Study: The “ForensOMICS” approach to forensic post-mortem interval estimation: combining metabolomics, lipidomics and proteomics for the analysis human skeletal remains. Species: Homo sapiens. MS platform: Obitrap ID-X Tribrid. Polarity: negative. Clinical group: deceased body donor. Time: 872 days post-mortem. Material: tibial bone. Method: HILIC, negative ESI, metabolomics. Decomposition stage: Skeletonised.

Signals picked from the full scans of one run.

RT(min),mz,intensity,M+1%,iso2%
2.37,391.250,1.4e5,-,-
2.37,566.476,1.3e5,-,-
2.37,418.261,1.2e5,-,-
2.37,775.655,1.2e5,-,-
2.37,369.157,1.2e5,-,-
2.37,731.438,1.0e5,-,-
2.37,653.403,9.6e4,-,-
2.37,654.457,8.6e4,-,-
2.37,1006.824,7.5e4,-,-
2.37,696.465,7.0e4,-,-
2.37,452.291,6.5e4,-,-
2.37,546.415,5.2e4,-,-
2.37,725.573,4.7e4,-,-
2.37,476.373,4.7e4,-,-
2.37,595.456,4.6e4,-,-
2.37,1049.002,4.2e4,-,-
2.37,411.269,4.2e4,-,-
2.38,409.294,1.2e5,-,-
2.38,479.310,1.0e5,-,-
2.38,530.306,7.7e4,-,-
2.38,435.274,4.2e4,-,-
2.39,447.062,1.9e5,-,-
2.39,602.441,1.8e5,-,-
2.39,747.461,1.1e5,49,-
2.39,733.134,1.1e5,49,-
2.39,466.301,6.8e4,-,-
2.39,601.409,5.1e4,-,-
2.39,675.388,5.0e4,-,-
2.40,647.463,2.2e5,-,-
2.40,584.458,1.6e5,-,-
2.40,718.415,1.5e5,-,-
2.40,840.691,1.0e5,-,-
2.40,399.310,1.0e5,-,-
2.40,474.287,7.4e4,-,-
2.40,790.673,7.0e4,-,-
2.40,416.315,6.8e4,-,-
2.40,652.442,6.6e4,-,-
2.40,585.414,6.5e4,-,-
2.40,449.059,6.5e4,-,-
2.40,798.643,6.1e4,-,-
2.40,569.439,5.0e4,-,-
2.40,385.306,4.3e4,-,-
2.40,437.344,4.0e4,-,-
2.41,368.081,2.7e5,-,-
2.41,691.395,2.4e5,40,47
2.41,421.103,1.7e5,-,-
2.41,508.347,1.4e5,51,-
2.41,519.367,1.1e5,-,-
2.41,643.452,9.7e4,-,-
2.41,574.393,8.4e4,-,-
2.41,625.422,7.7e4,-,-
2.41,657.136,6.4e4,-,-
2.41,660.453,6.2e4,-,-
2.41,455.372,5.7e4,-,-
2.41,417.156,5.1e4,-,-
2.42,550.482,2.7e5,38,-
2.42,570.450,2.4e5,46,-
2.42,616.432,1.9e5,48,-
2.42,445.327,1.8e5,-,-
2.42,573.391,1.2e5,-,-
2.42,447.346,1.1e5,-,-
2.42,423.100,9.8e4,-,-
2.42,600.409,8.7e4,-,-
2.42,353.163,8.1e4,-,-
2.42,655.497,7.9e4,-,-
2.42,547.376,6.7e4,-,-
2.43,419.106,1.5e5,-,-
2.43,420.305,9.6e4,-,-
2.43,387.142,9.6e4,-,-
2.43,439.282,8.5e4,-,-
2.43,385.145,8.1e4,-,-
2.43,575.391,6.0e4,-,-
2.44,402.312,3.0e5,32,39
2.44,436.378,1.3e5,-,-
2.44,493.313,9.3e4,-,-
2.44,352.169,7.7e4,-,-
2.44,351.166,7.0e4,-,-
2.45,538.445,2.4e5,-,-
2.45,404.290,2.2e5,-,-
2.45,497.439,2.2e5,-,-
2.45,654.494,2.1e5,-,-
2.45,415.341,2.0e5,27,-
2.45,466.352,2.0e5,40,-
2.45,757.599,1.7e5,49,-
2.45,506.383,1.5e5,-,-
2.45,444.277,1.5e5,-,-
2.45,397.305,1.3e5,-,-
2.45,480.332,1.2e5,-,-
2.45,420.346,1.1e5,-,-
2.45,510.414,1.0e5,-,-
2.45,411.346,9.7e4,-,-
2.45,698.571,7.6e4,-,-
2.45,519.328,7.5e4,-,-
2.45,550.446,6.8e4,-,-
2.45,496.399,6.0e4,-,-
2.45,521.382,5.8e4,-,-
2.45,560.429,4.7e4,-,-
2.46,629.452,2.6e5,-,-
2.46,493.400,1.7e5,-,-
2.46,483.330,1.7e5,-,-
2.46,686.571,1.6e5,60,-
2.46,677.552,1.4e5,-,-
2.46,541.399,1.3e5,-,-
2.46,610.374,1.2e5,-,-
2.46,568.433,1.1e5,-,-
2.46,411.322,9.2e4,-,-
2.46,453.320,8.6e4,-,-
2.46,784.617,7.7e4,-,-
2.46,802.546,7.6e4,-,-
2.46,511.363,7.4e4,-,-
2.46,638.462,7.2e4,-,-
2.46,422.334,7.1e4,-,-
2.46,536.233,6.9e4,-,-
2.46,370.242,6.7e4,-,-
2.47,670.576,2.3e5,-,-
2.47,385.331,1.2e5,-,-
2.47,378.308,8.1e4,-,-
2.47,507.193,7.5e4,-,-
2.48,443.336,2.6e5,-,-
2.48,448.341,2.5e5,33,-
2.48,481.388,2.5e5,-,-
2.48,439.206,2.5e5,44,-
2.48,452.276,2.4e5,-,-
2.48,497.346,2.0e5,-,-
2.48,433.189,1.7e5,-,-
2.48,673.428,1.2e5,-,-
2.48,574.481,1.2e5,-,-
2.48,382.331,1.1e5,-,-
2.48,534.414,1.1e5,-,-
2.48,435.310,9.6e4,-,-
2.48,659.485,8.3e4,-,-
2.48,666.462,8.3e4,-,-
2.48,924.719,8.3e4,-,-
2.48,501.176,8.0e4,-,-
2.48,527.393,8.0e4,-,-
2.48,522.451,7.9e4,-,-
2.49,481.351,2.9e5,-,-
2.49,384.933,2.8e5,-,-
2.49,659.399,2.6e5,43,-
2.49,700.480,2.0e5,-,-
2.49,455.336,1.8e5,42,-
2.49,648.446,1.7e5,-,-
2.49,511.174,1.5e5,-,-
2.49,489.357,1.4e5,-,-
2.49,647.449,1.2e5,-,-
2.49,663.500,1.0e5,-,-
2.49,497.383,9.6e4,-,-
2.49,476.334,9.4e4,-,-
2.49,576.425,8.9e4,-,-
2.49,615.428,8.5e4,-,-
2.49,694.494,8.4e4,-,-
2.49,539.449,8.2e4,-,-
2.49,552.389,8.2e4,-,-
2.49,508.399,8.0e4,-,-
2.49,491.339,6.8e4,-,-
2.49,679.533,6.2e4,-,-
2.49,534.379,6.2e4,-,-
2.49,689.393,5.9e4,-,-
2.50,485.346,1.9e5,-,-
2.50,478.292,1.7e5,29,-
2.50,441.357,1.5e5,-,-
2.50,642.446,1.2e5,-,-
2.50,421.278,1.2e5,-,-
2.50,422.326,1.2e5,-,-
2.50,434.362,1.1e5,-,-
2.50,403.250,1.1e5,-,-
2.50,537.340,1.0e5,-,-
2.50,550.412,1.0e5,-,-
2.50,636.446,9.5e4,-,-
2.50,676.514,8.9e4,-,-
2.50,524.396,8.6e4,-,-
2.50,673.389,7.8e4,-,-
2.50,541.318,7.4e4,-,-
2.50,390.890,7.3e4,-,-
2.50,869.687,6.8e4,-,-
2.50,632.416,6.2e4,-,-
2.50,559.399,6.1e4,-,-
2.51,604.456,2.9e5,-,-
2.51,592.492,2.9e5,-,-
2.51,620.451,2.4e5,-,-
2.51,630.472,1.8e5,-,-
2.51,495.367,1.7e5,-,-
2.51,507.367,1.6e5,-,-
2.51,478.388,1.4e5,-,-
2.51,372.115,1.3e5,-,-
2.51,641.374,1.2e5,-,-
2.51,711.555,1.1e5,-,-
2.51,739.588,1.1e5,-,-
2.51,783.614,1.0e5,-,-
2.51,422.111,9.9e4,-,-
2.51,577.409,9.6e4,-,-
2.51,474.320,8.4e4,-,-
2.51,490.389,7.2e4,-,-
2.51,755.583,6.9e4,-,-
2.51,494.420,6.8e4,-,-
2.51,383.326,5.7e4,-,-
2.51,517.388,5.0e4,-,-
2.52,514.298,2.9e5,33,-
2.52,775.607,2.9e5,57,-
2.52,561.414,2.5e5,-,-
